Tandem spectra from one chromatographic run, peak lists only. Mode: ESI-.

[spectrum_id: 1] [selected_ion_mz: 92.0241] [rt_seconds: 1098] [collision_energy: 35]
| m/z | abundance |
| --- | --- |
| 50.002 | 70 |
| 65.013 | 999 |
| 92.024 | 628 |

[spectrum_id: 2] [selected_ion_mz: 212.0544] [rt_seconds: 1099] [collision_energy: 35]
| m/z | abundance |
| --- | --- |
| 63.961 | 491 |
| 64.969 | 999 |
| 92.049 | 273 |
| 93.033 | 38 |
| 134.027 | 38 |
| 136.043 | 208 |
| 141.001 | 400 |
| 146.097 | 377 |
| 148.112 | 579 |
| 156.012 | 181 |

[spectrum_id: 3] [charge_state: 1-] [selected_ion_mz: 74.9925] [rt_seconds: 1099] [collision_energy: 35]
| m/z | abundance |
| --- | --- |
| 74.993 | 999 |

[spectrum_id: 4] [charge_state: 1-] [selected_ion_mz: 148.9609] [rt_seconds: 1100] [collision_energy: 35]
| m/z | abundance |
| --- | --- |
| 74.993 | 569 |
| 75.993 | 18 |
| 106.040 | 37 |
| 148.961 | 999 |

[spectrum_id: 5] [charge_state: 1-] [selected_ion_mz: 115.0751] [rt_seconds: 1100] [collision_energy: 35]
| m/z | abundance |
| --- | --- |
| 71.013 | 126 |
| 71.049 | 175 |
| 73.040 | 238 |
| 73.041 | 43 |
| 74.993 | 456 |
| 89.013 | 56 |
| 95.989 | 41 |
| 97.930 | 51 |
| 115.075 | 999 |

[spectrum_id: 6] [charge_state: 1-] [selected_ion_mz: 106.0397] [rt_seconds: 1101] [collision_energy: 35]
| m/z | abundance |
| --- | --- |
| 64.018 | 100 |
| 65.013 | 139 |
| 65.097 | 8 |
| 73.932 | 7 |
| 78.925 | 8 |
| 92.106 | 7 |
| 106.040 | 999 |

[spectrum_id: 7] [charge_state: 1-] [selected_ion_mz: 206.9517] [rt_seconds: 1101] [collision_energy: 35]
| m/z | abundance |
| --- | --- |
| 74.993 | 14 |
| 132.983 | 64 |
| 188.941 | 5 |
| 206.952 | 999 |

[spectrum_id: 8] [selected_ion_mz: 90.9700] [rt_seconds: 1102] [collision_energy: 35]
| m/z | abundance |
| --- | --- |
| 50.002 | 56 |
| 64.018 | 13 |
| 70.026 | 8 |
| 74.990 | 96 |
| 79.899 | 7 |
| 79.958 | 6 |
| 90.970 | 999 |

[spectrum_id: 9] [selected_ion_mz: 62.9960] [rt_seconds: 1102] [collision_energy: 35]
| m/z | abundance |
| --- | --- |
| 60.992 | 6 |
| 62.996 | 999 |

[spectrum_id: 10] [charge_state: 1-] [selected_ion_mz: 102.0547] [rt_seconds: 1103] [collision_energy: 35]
| m/z | abundance |
| --- | --- |
| 73.028 | 825 |
| 74.321 | 122 |
| 74.545 | 147 |
| 86.464 | 138 |
| 92.831 | 155 |
| 100.039 | 179 |
| 100.158 | 134 |
| 102.055 | 999 |

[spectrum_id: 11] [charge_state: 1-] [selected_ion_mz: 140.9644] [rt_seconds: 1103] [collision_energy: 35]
| m/z | abundance |
| --- | --- |
| 63.961 | 62 |
| 74.993 | 999 |

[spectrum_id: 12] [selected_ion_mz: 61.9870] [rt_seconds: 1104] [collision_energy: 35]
| m/z | abundance |
| --- | --- |
| 60.992 | 6 |
| 61.987 | 999 |
| 61.995 | 381 |

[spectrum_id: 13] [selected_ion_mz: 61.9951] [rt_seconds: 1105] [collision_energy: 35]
| m/z | abundance |
| --- | --- |
| 60.992 | 7 |
| 61.987 | 999 |
| 61.995 | 406 |

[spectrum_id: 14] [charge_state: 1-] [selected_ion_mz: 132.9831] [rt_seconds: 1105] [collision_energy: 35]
| m/z | abundance |
| --- | --- |
| 65.013 | 25 |
| 67.029 | 8 |
| 74.993 | 93 |
| 91.029 | 21 |
| 92.024 | 7 |
| 92.032 | 6 |
| 93.000 | 27 |
| 106.040 | 19 |
| 132.983 | 999 |

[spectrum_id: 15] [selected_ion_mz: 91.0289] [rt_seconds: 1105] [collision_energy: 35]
| m/z | abundance |
| --- | --- |
| 50.002 | 218 |
| 56.946 | 22 |
| 59.966 | 34 |
| 64.018 | 45 |
| 65.013 | 31 |
| 74.990 | 335 |
| 91.029 | 999 |

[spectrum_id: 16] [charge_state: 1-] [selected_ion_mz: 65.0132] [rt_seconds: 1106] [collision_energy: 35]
| m/z | abundance |
| --- | --- |
| 64.005 | 25 |
| 64.969 | 7 |
| 65.013 | 999 |

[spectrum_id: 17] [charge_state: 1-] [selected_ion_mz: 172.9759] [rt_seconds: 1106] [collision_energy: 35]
| m/z | abundance |
| --- | --- |
| 65.013 | 55 |
| 74.993 | 444 |
| 90.970 | 144 |
| 91.029 | 57 |
| 106.040 | 33 |
| 119.024 | 48 |
| 132.056 | 128 |
| 132.983 | 999 |
| 133.984 | 31 |
| 146.035 | 96 |
| 146.071 | 37 |
| 154.947 | 63 |
| 154.959 | 191 |
| 172.976 | 811 |

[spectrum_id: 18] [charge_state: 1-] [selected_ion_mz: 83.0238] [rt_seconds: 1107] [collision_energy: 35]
| m/z | abundance |
| --- | --- |
| 56.000 | 6 |
| 65.013 | 16 |
| 83.024 | 999 |

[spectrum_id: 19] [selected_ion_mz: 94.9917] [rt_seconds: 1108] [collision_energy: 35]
| m/z | abundance |
| --- | --- |
| 76.969 | 999 |
| 94.992 | 418 |

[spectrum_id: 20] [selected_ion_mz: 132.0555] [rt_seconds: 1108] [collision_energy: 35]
| m/z | abundance |
| --- | --- |
| 58.029 | 31 |
| 64.018 | 83 |
| 65.013 | 145 |
| 67.029 | 709 |
| 74.992 | 192 |
| 77.013 | 32 |
| 81.045 | 204 |
| 91.029 | 994 |
| 93.000 | 42 |
| 105.045 | 363 |
| 106.040 | 36 |
| 132.056 | 999 |

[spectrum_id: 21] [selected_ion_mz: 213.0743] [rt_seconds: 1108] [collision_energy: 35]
| m/z | abundance |
| --- | --- |
| 63.961 | 97 |
| 64.969 | 214 |
| 65.968 | 17 |
| 66.965 | 6 |
| 92.049 | 29 |
| 93.053 | 37 |
| 136.043 | 30 |
| 137.046 | 18 |
| 141.001 | 37 |
| 142.004 | 50 |
| 146.097 | 10 |
| 147.100 | 69 |
| 148.112 | 17 |
| 149.115 | 123 |
| 156.012 | 16 |
| 157.015 | 23 |
| 213.078 | 999 |

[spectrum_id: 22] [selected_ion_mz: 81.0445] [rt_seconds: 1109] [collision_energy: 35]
| m/z | abundance |
| --- | --- |
| 63.958 | 8 |
| 63.987 | 9 |
| 64.018 | 56 |
| 65.013 | 167 |
| 81.045 | 999 |

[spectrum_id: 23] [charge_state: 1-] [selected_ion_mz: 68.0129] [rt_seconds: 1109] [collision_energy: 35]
| m/z | abundance |
| --- | --- |
| 50.002 | 367 |
| 65.997 | 40 |
| 68.013 | 999 |

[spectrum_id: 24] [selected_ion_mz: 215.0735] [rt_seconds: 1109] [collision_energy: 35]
| m/z | abundance |
| --- | --- |
| 64.969 | 7 |
| 65.957 | 113 |
| 66.965 | 210 |
| 74.993 | 23 |
| 92.049 | 24 |
| 93.053 | 35 |
| 132.983 | 18 |
| 138.039 | 31 |
| 139.042 | 15 |
| 142.996 | 30 |
| 144.000 | 51 |
| 144.008 | 44 |
| 147.100 | 90 |
| 148.961 | 148 |
| 149.115 | 125 |
| 149.961 | 8 |
| 158.007 | 22 |
| 159.011 | 20 |
| 171.019 | 9 |
| 172.003 | 8 |
| 174.940 | 35 |
| 188.953 | 13 |
| 192.951 | 24 |
| 192.972 | 8 |
| 215.074 | 999 |

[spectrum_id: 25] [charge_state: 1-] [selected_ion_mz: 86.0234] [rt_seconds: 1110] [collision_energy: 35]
| m/z | abundance |
| --- | --- |
| 74.051 | 52 |
| 80.968 | 54 |
| 86.023 | 999 |

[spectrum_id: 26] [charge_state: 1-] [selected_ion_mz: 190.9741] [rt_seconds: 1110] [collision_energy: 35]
| m/z | abundance |
| --- | --- |
| 74.993 | 7 |
| 81.045 | 6 |
| 90.970 | 15 |
| 108.055 | 7 |
| 111.007 | 7 |
| 132.983 | 18 |
| 149.046 | 6 |
| 150.958 | 21 |
| 164.939 | 51 |
| 190.974 | 999 |

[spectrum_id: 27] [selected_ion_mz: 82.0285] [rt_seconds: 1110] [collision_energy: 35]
| m/z | abundance |
| --- | --- |
| 51.034 | 12 |
| 64.018 | 53 |
| 65.997 | 91 |
| 66.009 | 54 |
| 82.029 | 999 |

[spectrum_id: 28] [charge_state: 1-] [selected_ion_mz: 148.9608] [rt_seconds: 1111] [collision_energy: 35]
| m/z | abundance |
| --- | --- |
| 74.993 | 570 |
| 106.040 | 40 |
| 148.961 | 999 |

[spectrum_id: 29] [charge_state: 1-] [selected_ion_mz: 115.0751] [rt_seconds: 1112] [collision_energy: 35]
| m/z | abundance |
| --- | --- |
| 59.013 | 66 |
| 71.013 | 107 |
| 71.049 | 178 |
| 73.039 | 286 |
| 74.993 | 421 |
| 75.909 | 47 |
| 89.013 | 86 |
| 93.067 | 44 |
| 94.966 | 44 |
| 98.024 | 53 |
| 115.075 | 999 |

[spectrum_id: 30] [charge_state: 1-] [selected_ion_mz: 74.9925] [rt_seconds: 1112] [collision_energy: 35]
| m/z | abundance |
| --- | --- |
| 74.993 | 999 |

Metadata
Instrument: Q Exactive
This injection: latitude and longitude as deposited: 48.15 N, 123.01 W; time: 96 hours; dose: 90 nM; material: marine particulate matter on filter; setting: Puget Sound seawater, 8 m depth, summer; method: HILIC negative mode DDA; treatment: 13C7,15N-labelled homarine
Data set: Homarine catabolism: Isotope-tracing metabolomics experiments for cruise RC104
